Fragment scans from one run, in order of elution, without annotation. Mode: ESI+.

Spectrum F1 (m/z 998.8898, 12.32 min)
142.159:2 165.092:10 429.372:6 569.515:1 570.524:33 995.718:1 998.889:100

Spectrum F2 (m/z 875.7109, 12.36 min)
575.503:51 576.507:94 577.518:47 578.521:87 601.518:47 602.522:100 603.534:4 604.536:7 858.761:18 875.706:29

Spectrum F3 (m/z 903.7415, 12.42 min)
601.517:5 602.522:8 603.532:16 604.537:28 605.548:4 606.551:7 621.484:1 623.499:2 886.791:2 903.742:100

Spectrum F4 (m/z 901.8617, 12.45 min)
599.503:5 600.507:9 601.519:51 602.523:100 603.534:33 604.538:61 621.486:2 866.769:3 884.777:24 898.938:4

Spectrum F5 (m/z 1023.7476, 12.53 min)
195.034:2 217.017:13 829.727:100 829.775:8 830.714:2 880.741:3 903.743:1 963.741:1 1023.755:90

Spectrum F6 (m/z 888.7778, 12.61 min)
575.498:14 589.518:100 590.523:6 591.530:86 601.519:79 602.526:6 603.535:25 615.529:16 830.720:13 871.769:18

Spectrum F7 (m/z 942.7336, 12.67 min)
59.064:5 600.506:3 601.519:4 602.516:4 857.755:89 860.767:3 882.761:3 884.769:5 925.827:3 942.735:100

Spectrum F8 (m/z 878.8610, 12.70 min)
576.507:5 577.518:97 578.523:18 579.533:90 580.536:3 581.541:2 603.532:3 604.537:11 605.549:100 861.793:3

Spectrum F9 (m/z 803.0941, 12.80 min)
217.018:3 377.062:2 393.035:100 609.045:38

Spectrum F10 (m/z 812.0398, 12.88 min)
339.882:1 355.876:1 441.987:11 515.899:3 531.891:2 575.956:3 617.177:2 618.003:100 618.182:4 812.035:27

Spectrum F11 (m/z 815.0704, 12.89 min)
232.984:2 324.905:4 427.011:52 445.019:4 500.922:1 603.029:100 621.039:90 797.054:68 815.067:45

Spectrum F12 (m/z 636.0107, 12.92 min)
279.827:2 339.884:22 371.865:3 371.880:5 441.987:91 515.901:10 532.017:2 618.006:100 618.062:5 636.018:51

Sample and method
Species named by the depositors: Homo sapiens/Rattus norvegicus
Method: QTOF positive mode
Study: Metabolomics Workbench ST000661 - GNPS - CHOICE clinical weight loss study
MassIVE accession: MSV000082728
